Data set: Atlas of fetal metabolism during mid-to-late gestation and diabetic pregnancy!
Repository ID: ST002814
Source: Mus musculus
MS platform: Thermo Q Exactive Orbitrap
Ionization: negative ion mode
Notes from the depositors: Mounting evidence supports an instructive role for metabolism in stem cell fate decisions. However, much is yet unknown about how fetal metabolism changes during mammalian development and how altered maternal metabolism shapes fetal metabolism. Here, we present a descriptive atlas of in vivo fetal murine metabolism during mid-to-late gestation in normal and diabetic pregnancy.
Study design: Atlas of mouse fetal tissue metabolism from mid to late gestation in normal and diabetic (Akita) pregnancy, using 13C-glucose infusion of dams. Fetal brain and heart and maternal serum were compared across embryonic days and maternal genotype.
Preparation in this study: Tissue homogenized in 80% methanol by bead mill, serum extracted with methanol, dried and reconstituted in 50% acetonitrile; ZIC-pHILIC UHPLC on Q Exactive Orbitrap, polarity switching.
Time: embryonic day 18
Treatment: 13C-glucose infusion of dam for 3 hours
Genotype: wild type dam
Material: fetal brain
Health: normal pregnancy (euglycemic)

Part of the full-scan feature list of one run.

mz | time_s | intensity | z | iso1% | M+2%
470.7602 | 1064 | 1.9e4 | - | - | -
676.6383 | 1064 | 1.6e4 | - | - | -
514.7092 | 1064 | 1.4e4 | - | - | -
184.9867 | 1067 | 2.9e4 | - | - | -
370.8041 | 1067 | 2.2e4 | - | - | -
272.8371 | 1067 | 1.4e4 | - | - | -
256.8953 | 1067 | 1.2e4 | - | - | -
118.9028 | 1067 | 1.1e4 | - | - | -
314.8503 | 1071 | 3.0e4 | - | - | -
238.8842 | 1071 | 2.9e4 | - | - | -
184.9889 | 1071 | 2.5e4 | - | - | -
380.8217 | 1071 | 2.5e4 | - | - | -
336.8081 | 1071 | 2.5e4 | - | - | -
294.8510 | 1071 | 2.0e4 | - | - | -
498.7367 | 1071 | 1.8e4 | - | - | -
94.9693 | 1071 | 1.8e4 | - | - | -
270.8481 | 1071 | 1.5e4 | - | - | -
161.9434 | 1071 | 1.4e4 | - | - | -
436.7876 | 1071 | 1.1e4 | - | - | -
254.8622 | 1074 | 6.2e4 | - | - | -
376.7991 | 1074 | 3.4e4 | - | - | -
298.8757 | 1074 | 3.0e4 | - | - | -
324.8553 | 1074 | 2.4e4 | - | - | -
482.7611 | 1074 | 1.6e4 | - | - | -
266.8922 | 1074 | 1.6e4 | - | - | -
354.8301 | 1074 | 1.5e4 | - | - | -
454.7870 | 1074 | 1.4e4 | - | - | -
474.7755 | 1074 | 1.3e4 | - | - | -
240.8823 | 1074 | 1.3e4 | - | - | -
403.9217 | 1074 | 1.1e4 | - | - | -
480.7809 | 1074 | 1.0e4 | - | - | -
172.9159 | 1078 | 9.9e4 | - | - | -
103.9976 | 1078 | 2.1e4 | - | - | -
184.9517 | 1078 | 2.0e4 | - | - | -
364.8479 | 1078 | 1.6e4 | - | - | -
190.8908 | 1078 | 1.5e4 | - | - | -
354.8182 | 1078 | 1.4e4 | - | - | -
326.8507 | 1081 | 8.5e4 | - | - | -
210.9253 | 1081 | 6.3e4 | - | - | -
278.8768 | 1081 | 3.7e4 | - | - | -
360.8247 | 1081 | 3.4e4 | - | - | -
320.8334 | 1081 | 3.3e4 | - | - | -
222.9100 | 1081 | 2.8e4 | - | - | -
442.7690 | 1081 | 2.1e4 | - | - | -
338.8439 | 1081 | 1.7e4 | - | - | -
426.7948 | 1081 | 1.7e4 | - | - | -
386.8258 | 1081 | 1.5e4 | - | - | -
365.9660 | 1081 | 1.3e4 | - | - | -
196.9310 | 1081 | 1.1e4 | - | - | -
158.9361 | 1081 | 1.1e4 | - | - | -
332.8647 | 1081 | 1.1e4 | - | - | -
374.8195 | 1081 | 1.0e4 | - | - | -
182.9348 | 1085 | 7.1e4 | - | - | -
366.8433 | 1085 | 2.9e4 | - | - | -
250.9181 | 1085 | 2.6e4 | - | - | -
282.9025 | 1085 | 2.3e4 | - | - | -
352.8402 | 1085 | 1.7e4 | - | - | -
95.0036 | 1085 | 1.6e4 | - | - | -
192.9148 | 1085 | 1.6e4 | - | - | -
222.0199 | 1085 | 1.5e4 | - | - | -
256.8627 | 1085 | 1.5e4 | - | - | -
458.8002 | 1085 | 1.4e4 | - | - | -
246.9034 | 1085 | 1.2e4 | - | - | -
280.8749 | 1085 | 1.2e4 | - | - | -
408.8069 | 1085 | 1.2e4 | - | - | -
187.9333 | 1085 | 1.1e4 | - | - | -
178.9329 | 1085 | 1.0e4 | - | - | -
349.9922 | 1085 | 1.0e4 | - | - | -
270.8926 | 1088 | 6.0e4 | - | - | -
344.8510 | 1088 | 3.2e4 | - | - | -
330.8591 | 1088 | 2.5e4 | - | - | -
304.8599 | 1088 | 2.3e4 | - | - | -
292.8742 | 1088 | 1.7e4 | - | - | -
174.9171 | 1088 | 1.6e4 | - | - | -
327.9843 | 1088 | 1.5e4 | - | - | -
358.8463 | 1088 | 1.3e4 | - | - | -
410.8216 | 1088 | 1.2e4 | - | - | -
101.9795 | 1088 | 1.2e4 | - | - | -
287.9920 | 1088 | 1.2e4 | - | - | -
240.9212 | 1088 | 1.2e4 | - | - | -
244.9052 | 1092 | 1.3e5 | - | - | -
238.8884 | 1092 | 7.2e4 | - | - | -
310.8770 | 1092 | 5.8e4 | - | - | -
288.8945 | 1092 | 3.4e4 | - | - | -
370.8518 | 1092 | 3.1e4 | - | - | -
322.8705 | 1092 | 1.9e4 | - | - | -
184.9534 | 1092 | 1.6e4 | - | - | -
432.8149 | 1092 | 1.4e4 | - | - | -
146.9647 | 1092 | 1.3e4 | - | - | -
310.8849 | 1092 | 1.3e4 | - | - | -
308.8815 | 1092 | 1.3e4 | - | - | -
182.9562 | 1095 | 6.0e4 | - | - | -
350.8694 | 1095 | 2.1e4 | - | - | -
392.8340 | 1095 | 2.0e4 | - | - | -
78.9576 | 1095 | 1.6e4 | - | - | -
178.9021 | 1095 | 1.5e4 | - | - | -
442.8286 | 1095 | 1.0e4 | - | - | -
416.8407 | 1099 | 1.2e4 | - | - | -
430.8180 | 1099 | 1.1e4 | - | - | -
476.8167 | 1103 | 1.0e4 | - | - | -
266.9288 | 1106 | 2.1e4 | - | - | -
118.0077 | 1106 | 1.2e4 | - | - | -
188.9383 | 1110 | 1.8e5 | - | - | -
294.9029 | 1110 | 3.0e4 | - | - | -
260.9231 | 1110 | 1.7e4 | - | - | -
342.8720 | 1110 | 1.3e4 | - | - | -
206.9488 | 1113 | 6.7e4 | - | - | -
224.9147 | 1113 | 1.5e4 | - | - | -
182.9432 | 1113 | 1.2e4 | - | - | -
520.8078 | 1113 | 1.1e4 | - | - | -
228.9314 | 1117 | 9.9e4 | - | - | -
140.9768 | 1117 | 9.3e4 | - | - | -
166.9562 | 1117 | 7.5e4 | - | - | -
200.9564 | 1117 | 6.2e4 | - | - | -
171.9591 | 1117 | 1.5e4 | - | - | -
316.8919 | 1117 | 1.4e4 | - | - | -
184.9667 | 1121 | 1.1e5 | - | - | -
182.9305 | 1124 | 6.4e4 | - | - | -
154.9460 | 1128 | 3.1e4 | - | - | -
178.9744 | 1131 | 2.9e4 | - | - | -
306.8967 | 1131 | 2.3e4 | - | - | -
95.0036 | 1131 | 1.9e4 | - | - | -
118.9502 | 1131 | 1.7e4 | - | - | -
95.0161 | 1131 | 1.0e4 | - | - | -
376.8597 | 1135 | 3.6e4 | - | - | -
234.9441 | 1135 | 3.1e4 | - | - | -
182.9353 | 1139 | 8.2e4 | - | - | -
182.9878 | 1139 | 6.9e4 | - | - | -
184.9317 | 1139 | 2.7e4 | - | - | -
182.9971 | 1139 | 2.4e4 | - | - | -
320.8898 | 1139 | 1.8e4 | - | - | -
94.9820 | 1139 | 1.3e4 | - | - | -
224.9470 | 1139 | 1.1e4 | - | - | -
334.8935 | 1142 | 1.5e4 | - | - | -
256.9155 | 1142 | 1.3e4 | - | - | -
158.9428 | 1149 | 2.3e4 | - | - | -
300.9161 | 1149 | 1.2e4 | - | - | -
160.9636 | 1152 | 3.1e4 | - | - | -
136.9608 | 1156 | 1.0e4 | - | - | -
248.9269 | 1156 | 1.0e4 | - | - | -
182.9458 | 1159 | 1.7e4 | - | - | -
182.9878 | 1163 | 6.8e4 | - | - | -
296.8819 | 1163 | 1.7e4 | - | - | -
288.8862 | 1163 | 1.7e4 | - | - | -
189.9575 | 1163 | 1.2e4 | - | - | -
165.9421 | 1167 | 1.3e4 | - | - | -
120.9709 | 1170 | 1.9e5 | - | - | -
336.8673 | 1170 | 3.4e4 | - | - | -
276.9008 | 1170 | 2.3e4 | - | - | -
498.8262 | 1170 | 1.0e4 | - | - | -
184.8946 | 1173 | 2.4e4 | - | - | -
370.8922 | 1173 | 1.4e4 | - | - | -
182.9369 | 1177 | 7.2e4 | - | - | -
123.9451 | 1177 | 2.6e4 | - | - | -
184.9890 | 1177 | 2.3e4 | - | - | -
394.8592 | 1177 | 1.7e4 | - | - | -
143.9142 | 1177 | 1.3e4 | - | - | -
355.8773 | 1177 | 1.3e4 | - | - | -
287.8795 | 1180 | 1.1e4 | - | - | -
173.9689 | 1184 | 1.8e4 | - | - | -
354.8779 | 1187 | 6.7e4 | - | - | -
176.9408 | 1187 | 2.8e4 | - | - | -
182.8995 | 1191 | 5.5e4 | - | - | -
352.8938 | 1191 | 1.4e4 | - | - | -
154.9460 | 1195 | 2.8e4 | - | - | -
174.9661 | 1202 | 1.2e4 | - | - | -
94.9823 | 1202 | 1.1e4 | - | - | -
184.9864 | 1208 | 2.3e4 | - | - | -
254.9185 | 1212 | 1.9e5 | - | - | -
315.8847 | 1212 | 1.9e4 | - | - | -
181.9577 | 1212 | 1.3e4 | - | - | -
183.0282 | 1219 | 8.3e4 | - | - | -
182.9305 | 1219 | 3.6e4 | - | - | -
252.9433 | 1219 | 3.0e4 | - | - | -
182.9449 | 1219 | 1.9e4 | - | - | -
182.9377 | 1229 | 7.5e4 | - | - | -
316.8815 | 1229 | 1.6e4 | - | - | -
300.9038 | 1229 | 1.4e4 | - | - | -
192.9186 | 1229 | 1.3e4 | - | - | -
184.9340 | 1233 | 2.7e4 | - | - | -
312.9092 | 1233 | 2.1e4 | - | - | -
94.9818 | 1233 | 1.7e4 | - | - | -
448.8698 | 1233 | 1.0e4 | - | - | -
166.0301 | 1233 | 1.0e4 | - | - | -
182.9353 | 1236 | 8.4e4 | - | - | -
184.9317 | 1236 | 2.6e4 | - | - | -
194.9513 | 1240 | 1.3e5 | - | - | -
182.8967 | 1240 | 7.9e4 | - | - | -
134.9842 | 1243 | 6.8e4 | - | - | -
182.9818 | 1243 | 1.2e4 | - | - | -
227.9151 | 1243 | 1.0e4 | - | - | -
294.9109 | 1247 | 4.2e4 | - | - | -
328.8872 | 1247 | 2.2e4 | - | - | -
79.9556 | 1247 | 1.1e4 | - | - | -
182.9301 | 1250 | 4.1e4 | - | - | -
255.9181 | 1254 | 2.1e4 | - | - | -
410.8349 | 1254 | 1.5e4 | - | - | -
234.9319 | 1257 | 2.2e4 | - | - | -
262.9073 | 1261 | 3.0e4 | - | - | -
254.9302 | 1261 | 2.4e4 | - | - | -
